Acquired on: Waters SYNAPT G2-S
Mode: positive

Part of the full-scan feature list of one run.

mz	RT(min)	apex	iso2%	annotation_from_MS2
130.0863	12.48	1.6e4	-
465.9905	12.48	8.3e3	-
422.2220	12.56	1.6e4	-
328.0950	12.56	9.0e3	-
348.0688	12.62	3.2e4	-
479.2436	12.62	1.3e4	-
657.1198	12.62	1.1e4	-
673.0923	12.62	8.5e3	-
613.1560	12.71	6.3e6	14
527.1553	12.71	5.5e5	3
635.1372	12.71	4.5e5	11
651.1112	12.71	3.8e5	17
543.1292	12.71	3.3e5	10
130.0499	12.71	1.3e5	-
776.2094	12.71	4.6e4	-
486.1786	12.71	4.1e4	-
526.1708	12.71	3.7e4	-
504.1891	12.71	3.0e4	-
542.1451	12.71	2.9e4	-
757.1960	12.71	2.8e4	-
550.1237	12.71	1.9e4	-
506.0953	12.71	1.0e4	-
162.0759	12.71	8.6e3	-
324.1271	12.71	8.1e3	-
484.1139	12.77	1.2e6	10
355.0724	12.77	4.9e5	8
307.0816	12.77	1.9e5	-
538.1239	12.77	1.7e5	-	C18H28N5O10S2+
409.0824	12.77	9.3e4	-
231.0426	12.77	6.6e4	-
308.0868	12.77	6.5e4	-
298.5685	12.77	4.4e4	-
275.5659	12.77	3.5e4	-
243.0424	12.77	2.2e4	-
257.0758	12.77	2.2e4	-
235.0196	12.77	1.9e4	-
177.0324	12.77	1.7e4	-
179.0482	12.77	1.6e4	-
246.0960	12.77	1.3e4	-
264.1065	12.77	1.3e4	-
828.2228	12.77	1.2e4	-
773.2394	12.77	9.0e3	-
742.1963	12.85	3.2e4	-
180.0873	12.85	2.5e4	-
123.0553	12.85	1.8e4	-
833.2252	12.85	7.1e3	-
507.9997	12.98	2.3e4	-
263.1589	12.98	9.1e3	-
451.0973	13.06	1.4e4	-
232.0361	13.12	1.5e4	-
771.2584	13.12	1.3e4	-
151.0865	13.12	7.2e3	-
104.1073	13.20	1.4e5	-
184.0732	13.27	2.7e6	-	C5H15NO4P+
125.0000	13.27	1.6e5	-
250.0923	13.41	1.0e4	-
542.1454	13.47	1.7e4	-
526.1712	13.47	1.0e4	-
467.0712	13.47	9.3e3	-
746.2074	13.85	1.5e4	-
730.2330	13.85	9.9e3	-
742.2892	13.85	8.3e3	-
704.1961	13.97	7.9e4	-	C36H25F3N9O4+
666.2406	13.97	7.0e4	-
688.2225	13.97	4.8e4	-
648.2300	13.97	1.9e4	-
705.1808	14.05	6.4e5	11
689.2068	14.05	4.8e5	6
763.1402	14.05	7.1e3	-
839.3956	14.11	2.2e4	23
839.4976	14.11	2.1e4	-
763.1800	14.11	1.6e4	-
763.2687	14.11	1.6e4	-
763.2278	14.11	1.3e4	-
839.5525	14.11	1.3e4	-
799.3320	14.11	1.2e4	-
799.3870	14.11	1.2e4	-
839.5992	14.11	1.1e4	-
799.5215	14.11	1.1e4	-
839.2459	14.11	1.0e4	-
839.2970	14.11	1.0e4	-
799.6690	14.11	8.8e3	-
839.4402	14.11	8.4e3	-
763.0424	14.11	7.1e3	-
616.0895	14.61	4.4e4	-
760.1999	14.61	7.8e3	-
615.0861	14.83	1.5e5	-
617.0888	14.90	1.8e4	-
828.2919	14.90	1.4e4	14
404.1730	14.96	1.2e4	-
266.1589	15.04	1.1e4	-
467.0712	15.04	9.2e3	-
442.1283	15.04	8.9e3	-
360.1838	15.04	7.2e3	-
172.1077	15.18	1.0e4	-
203.1498	15.39	2.0e5	1
832.2354	15.39	5.3e4	-
833.2360	15.39	4.6e4	36
158.1285	15.39	1.4e4	-
116.0706	15.39	1.1e4	-
577.1310	15.45	4.3e5	6
594.1574	15.45	4.3e5	6
493.1829	15.53	1.3e4	-
386.0932	15.59	7.5e3	-
676.2349	15.81	1.4e5	8
659.2085	15.81	1.1e5	9
429.1158	16.02	1.6e5	4	C22H21O9+
385.0899	16.02	3.5e4	-	C20H17O8+
341.0165	16.02	1.0e4	-
301.1421	16.08	1.2e4	-
193.0491	16.16	2.9e4	-
429.0860	16.22	8.0e3	-
473.1416	16.30	3.0e4	-
512.1966	16.30	8.5e3	-
638.1828	16.30	8.0e3	-
399.1054	16.30	7.1e3	-
207.0647	16.36	1.5e4	-
621.1568	16.51	8.5e4	-
355.0684	16.51	2.4e4	-
149.0233	16.51	9.6e3	-
237.0751	16.57	2.3e4	-
641.1978	16.57	8.8e3	-
761.2146	16.65	1.9e4	-
703.2343	16.71	3.7e4	13
511.1933	16.71	2.5e4	-
741.2858	16.71	1.7e4	-
830.2240	16.71	9.3e3	-
687.1981	16.79	1.8e4	-
591.1463	16.79	9.9e3	-
785.3118	16.79	9.0e3	-
622.1601	16.85	2.6e4	-
813.1977	16.91	1.7e4	15
762.2136	16.91	8.6e3	14
194.1535	16.91	7.0e3	-
538.1609	16.99	8.2e3	-
673.2236	16.99	8.1e3	-
209.1533	17.05	7.7e3	-
281.0501	17.14	2.0e4	-
769.1716	17.20	6.3e4	12
610.1807	17.28	9.1e4	40
684.1991	17.28	8.8e4	49
758.2171	17.28	6.7e4	-
759.2140	17.28	5.6e4	-
536.1623	17.28	2.1e4	-
226.1795	17.28	9.9e3	-
415.0346	17.40	7.4e3	-
613.1793	17.54	1.4e4	-
688.1965	17.69	8.1e3	-
758.3126	17.77	3.7e4	14
788.2046	17.77	1.4e4	-
742.1929	18.75	7.1e3	-
741.1897	19.10	1.5e4	-
839.1531	19.24	8.9e3	-
810.1331	19.24	8.3e3	-
792.1570	19.24	7.7e3	-
